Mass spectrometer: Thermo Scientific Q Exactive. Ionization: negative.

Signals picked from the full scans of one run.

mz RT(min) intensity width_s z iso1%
320.099 3.12 2.9e5 36 - -
318.083 3.12 2.0e5 17 - -
193.087 3.12 1.7e5 2 - -
314.169 3.12 1.7e5 3 - -
127.003 3.12 2.1e5 3 - -
220.091 3.12 1.7e5 2 - -
216.059 3.12 1.6e5 4 - -
242.075 3.12 1.5e5 3 - -
150.056 3.13 1.8e5 4 - -
389.000 3.13 1.9e5 9 - -
434.266 3.13 1.9e5 3 - -
529.375 3.13 1.9e5 1 - -
142.996 3.13 1.7e5 27 - -
263.114 3.14 3.0e5 25 - -
475.218 3.14 2.6e5 15 - -
391.163 3.14 2.4e5 10 - -
489.235 3.14 2.1e5 4 - -
286.101 3.14 1.7e5 3 - -
167.020 3.15 6.5e5 37 - -
417.045 3.15 3.0e5 6 - -
352.125 3.15 2.3e5 27 - -
309.111 3.15 2.3e5 11 - -
403.234 3.15 2.1e5 14 - -
339.200 3.15 1.7e5 3 - -
324.094 3.15 1.7e5 4 - -
281.080 3.16 2.7e5 25 - -
191.108 3.17 2.1e5 2 - -
202.117 3.17 1.9e5 2 - -
198.085 3.17 2.4e5 6 - -
475.255 3.17 1.9e5 6 - -
172.973 3.17 1.7e5 7 - -
417.053 3.18 3.4e5 8 - -
110.976 3.18 2.9e5 30 - -
226.007 3.18 1.9e5 5 - -
185.155 3.18 1.6e5 5 - -
294.083 3.18 2.1e5 20 - -
301.202 3.18 2.0e5 8 - -
233.067 3.18 1.9e5 8 - -
475.218 3.18 1.7e5 5 - -
433.244 3.18 1.6e5 3 - -
309.075 3.19 1.7e5 13 - -
188.101 3.19 1.6e5 5 - -
239.033 3.19 1.9e5 18 - -
237.041 3.19 1.6e5 7 - -
389.053 3.20 2.9e5 5 - -
389.530 3.20 4.1e5 6 - -
417.588 3.20 2.6e5 4 - -
379.198 3.20 2.0e5 13 - -
295.059 3.20 1.8e5 3 - -
325.087 3.20 1.8e5 12 - -
214.117 3.20 1.6e5 5 - -
397.186 3.20 1.5e5 7 - -
278.995 3.21 2.4e5 16 - -
501.380 3.21 2.3e5 8 - -
230.075 3.21 1.8e5 3 - -
394.136 3.21 1.7e5 4 - -
445.172 3.21 1.6e5 3 - -
324.094 3.22 1.8e5 8 - -
353.137 3.22 1.4e5 2 - -
225.025 3.22 1.6e5 4 - -
459.188 3.23 1.3e5 5 - -
321.111 3.24 2.1e5 7 - -
170.090 3.24 1.6e5 2 - -
406.135 3.24 1.5e5 5 - -
127.004 3.24 2.8e5 13 - -
191.108 3.24 2.0e5 14 - -
461.204 3.25 1.8e5 6 - -
295.096 3.25 1.6e5 3 - -
307.140 3.25 1.5e5 7 - -
335.171 3.25 1.9e5 17 - -
392.266 3.25 1.5e5 8 - -
105.989 3.25 1.3e5 49 - -
140.964 3.26 1.8e5 11 - -
128.035 3.26 1.7e5 27 - -
93.035 3.26 1.5e5 11 - -
82.954 3.27 1.6e5 8 - -
295.059 3.27 1.2e5 4 - -
175.049 3.27 1.4e5 11 - -
215.193 3.27 1.3e5 3 - -
389.038 3.28 1.9e5 2 - -
276.153 3.28 1.4e5 3 - -
323.150 3.28 1.3e5 2 - -
94.005 3.28 1.8e5 188 - -
283.192 3.28 1.5e5 5 - -
334.159 3.28 1.4e5 4 - -
150.056 3.29 2.3e5 27 - -
141.070 3.29 1.8e5 22 - -
291.064 3.29 1.3e5 2 - -
473.238 3.29 1.2e5 3 - -
321.192 3.29 1.1e5 2 - -
152.035 3.29 1.4e5 14 - -
214.117 3.29 1.2e5 1 - -
230.075 3.30 1.5e5 3 - -
369.192 3.30 1.2e5 4 - -
297.171 3.30 1.5e5 2 - -
269.212 3.30 1.4e5 10 - -
220.091 3.30 1.3e5 4 - -
347.208 3.30 1.2e5 8 - -
100.004 3.30 1.0e5 3 - -
325.106 3.31 1.4e5 3 - -
